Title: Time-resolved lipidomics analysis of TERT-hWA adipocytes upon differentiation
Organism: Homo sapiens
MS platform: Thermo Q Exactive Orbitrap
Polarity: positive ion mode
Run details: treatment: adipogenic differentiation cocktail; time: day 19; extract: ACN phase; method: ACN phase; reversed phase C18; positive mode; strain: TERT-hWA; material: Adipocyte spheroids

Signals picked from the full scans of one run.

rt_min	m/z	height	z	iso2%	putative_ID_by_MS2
21.83	850.787	8.8e5	1	16
21.83	855.742	7.3e5	1	21
21.83	871.716	2.1e5	1	-
22.10	430.915	1.5e6	-	-
22.10	829.727	4.8e5	1	15
22.10	824.771	4.6e5	1	21
22.10	624.848	3.4e5	-	-
22.14	359.241	1.9e5	-	-
26.57	308.280	3.6e5	-	-
26.92	363.172	2.0e5	-	-
26.97	548.505	3.6e6	1	-	C35H66NO3+
27.05	354.286	4.6e5	-	-
27.05	297.243	3.2e5	-	-
27.10	392.288	2.3e6	-	-
27.10	330.009	3.1e5	-	-
27.10	314.269	1.9e5	-	-
27.10	319.225	1.9e5	-	-
27.23	313.144	3.2e6	1	3	C19H20O4 [M+H]+
27.23	361.223	3.9e5	-	-	Tributyl citrate, C18H32O7 [M+H]+
27.36	550.511	2.9e5	1	-
27.41	369.126	7.0e5	-	-	C21H22O4P+
27.41	264.254	2.8e5	-	-
27.45	391.285	8.7e6	-	-
27.45	259.191	5.2e5	-	-
27.45	251.047	4.2e5	-	-
27.45	393.290	2.1e5	-	-
27.45	294.155	2.0e5	-	-
27.50	271.146	4.2e5	-	-
27.50	272.186	2.3e5	-	-
27.50	318.191	2.1e5	-	-
27.50	363.253	2.0e5	-	-
27.54	262.913	2.0e5	-	-
27.58	280.163	1.3e6	-	-
27.67	371.316	7.7e5	-	-	C22H43O4+
27.67	267.172	4.0e5	-	-
27.67	273.185	3.4e5	-	-
27.72	255.160	2.9e5	-	-
27.80	492.406	5.2e5	-	-	C30H54NO4+
27.85	328.012	3.0e5	-	-
27.85	331.203	2.7e5	-	-
27.85	289.274	2.6e5	-	-
27.98	284.962	1.5e6	-	-	C6H12Cl3O4P [M+H]+
28.03	378.249	3.6e5	-	-
28.16	327.008	2.9e6	-	-
28.16	286.959	1.4e6	-	-
28.16	331.003	8.7e5	-	-
28.16	288.956	4.7e5	-	-
28.16	399.230	3.2e5	-	-
28.20	279.159	7.2e6	-	-	C16H23O4+
28.20	329.005	2.8e6	-	-
28.20	478.390	3.1e5	-	-
28.20	251.001	2.2e5	-	-
28.24	327.078	1.2e6	1	-
28.24	545.340	3.7e5	-	-
28.38	277.129	5.5e5	-	-	C12H21O7+
28.47	419.316	5.8e5	-	-	C26H43O4+
28.69	283.264	4.4e5	-	-	C18H35O2+
28.73	330.220	2.7e5	-	-
28.82	267.196	3.0e5	-	-
28.91	313.193	5.4e5	-	-
28.95	438.380	6.0e5	-	-	C23H52NO6+
29.08	570.459	3.4e5	-	-	C29H64NO9+
29.17	255.232	1.9e5	-	-
29.35	287.222	4.6e5	-	-
29.57	482.406	5.3e5	-	-	C25H56NO7+
29.62	327.142	2.0e5	-	-
29.66	614.485	2.3e5	-	-
30.01	304.249	7.5e5	-	-
30.06	553.460	7.8e5	-	-
30.63	251.186	6.5e5	-	-	C12H27O5+
30.63	267.121	1.9e5	-	-
30.72	526.433	4.2e5	-	-	C27H60NO8+
30.76	414.270	1.2e6	-	-
30.81	336.129	2.6e5	-	-
31.25	425.215	2.0e5	-	-
31.47	540.448	2.2e5	-	-
31.52	512.417	2.9e5	-	-	C26H58NO8+
31.60	441.298	3.6e5	-	-	C26H42NaO4+
31.60	269.136	2.3e5	-	-
31.69	342.869	2.2e5	-	-
31.74	410.857	2.6e5	-	-
31.78	478.845	2.1e5	-	-
31.83	291.253	2.2e5	-	-
31.83	311.929	2.2e5	-	-
31.91	556.443	2.4e5	-	-
31.96	271.116	2.2e5	-	-
32.05	554.463	3.1e5	-	-
32.14	302.145	4.3e5	-	-
32.27	413.267	4.3e6	-	-
32.27	301.141	2.4e6	-	-
32.27	383.205	7.1e5	-	-	C18H32NaO7+
32.27	394.353	5.5e5	-	-	C21H48NO5+
32.36	275.259	2.8e5	-	-
32.40	335.126	1.3e6	-	-
32.40	393.298	3.5e5	-	-
32.40	309.204	2.5e5	-	-
32.40	350.988	2.3e5	-	-
32.49	348.991	2.5e5	-	-
32.53	352.898	8.6e5	-	-
32.53	340.929	5.2e5	-	-
32.53	272.942	4.1e5	-	-
32.53	379.917	3.3e5	-	-
32.53	284.911	3.2e5	-	-
32.53	354.895	2.8e5	-	-
32.53	311.147	2.1e5	-	-
32.58	420.886	1.0e6	-	-
32.58	488.873	8.0e5	-	-
32.58	273.168	6.8e5	1	-
32.58	556.861	6.8e5	-	-
32.58	624.848	5.8e5	-	-
32.58	299.111	4.8e5	1	-
32.58	692.836	4.6e5	-	-
32.58	408.917	4.1e5	1	-
32.58	760.823	4.0e5	-	-
32.58	476.905	3.7e5	1	-
32.58	447.905	3.5e5	-	-
32.58	326.379	3.4e5	1	-
32.58	422.882	3.0e5	-	-
32.58	544.892	3.0e5	-	-
32.58	515.893	2.9e5	-	-
32.58	828.811	2.9e5	-	-
32.58	490.870	2.6e5	-	-
32.58	583.880	2.6e5	-	-
32.58	896.798	2.5e5	-	-
32.58	558.858	2.1e5	-	-
32.62	362.927	1.6e7	1	2
32.62	430.915	1.5e7	1	3
32.62	498.902	1.1e7	1	3
32.62	566.890	8.3e6	1	3
32.62	294.939	7.9e6	1	-
32.62	634.877	6.3e6	1	4
32.62	702.865	5.4e6	1	4
32.62	770.852	4.8e6	1	3
32.62	838.839	3.5e6	1	3
32.62	906.827	2.6e6	1	-
32.62	974.815	2.0e6	1	-
32.62	736.858	1.5e6	-	-
32.62	804.846	1.4e6	-	-
32.62	1042.802	1.3e6	1	-
32.62	668.871	1.2e6	-	-
32.62	940.821	7.2e5	-	-
32.62	1178.778	6.3e5	-	-
32.62	1008.809	5.4e5	-	-
32.62	255.059	4.5e5	-	-
32.62	600.884	4.4e5	-	-
32.62	805.347	4.1e5	-	-
32.62	737.360	3.5e5	-	-
32.62	771.354	3.3e5	2	-
32.62	839.341	3.3e5	2	-
32.62	669.372	3.0e5	-	-
32.62	731.844	2.9e5	-	-
32.62	941.323	2.7e5	-	-
32.62	703.366	2.6e5	-	-
32.62	901.813	2.4e5	-	-
32.62	799.832	2.4e5	-	-
32.62	697.851	2.3e5	-	-
32.62	833.826	2.3e5	1	-
32.62	765.838	2.2e5	-	-
32.67	872.833	9.0e5	-	-
32.67	378.901	8.7e5	-	-
32.67	1110.790	8.5e5	1	-
32.67	446.888	8.2e5	-	-
32.67	300.896	7.4e5	-	-
32.67	368.883	6.6e5	-	-
32.67	514.876	5.9e5	-	-
32.67	436.871	5.5e5	-	-
32.67	504.859	4.9e5	-	-
32.67	310.913	4.8e5	-	-
32.67	324.217	4.4e5	1	-
32.67	1076.796	4.1e5	-	-
32.67	582.864	4.0e5	-	-
32.67	572.847	3.7e5	-	-
32.67	650.851	3.3e5	-	-
32.67	351.100	3.2e5	1	-
32.67	640.834	2.9e5	-	-
32.67	744.845	2.6e5	-	-
32.67	718.839	2.6e5	-	-
32.67	812.833	2.3e5	-	-
32.67	880.820	2.2e5	2	-
32.67	846.827	2.1e5	2	-
32.67	844.795	2.0e5	-	-
32.71	708.821	2.3e5	-	-
32.71	786.826	2.0e5	-	-
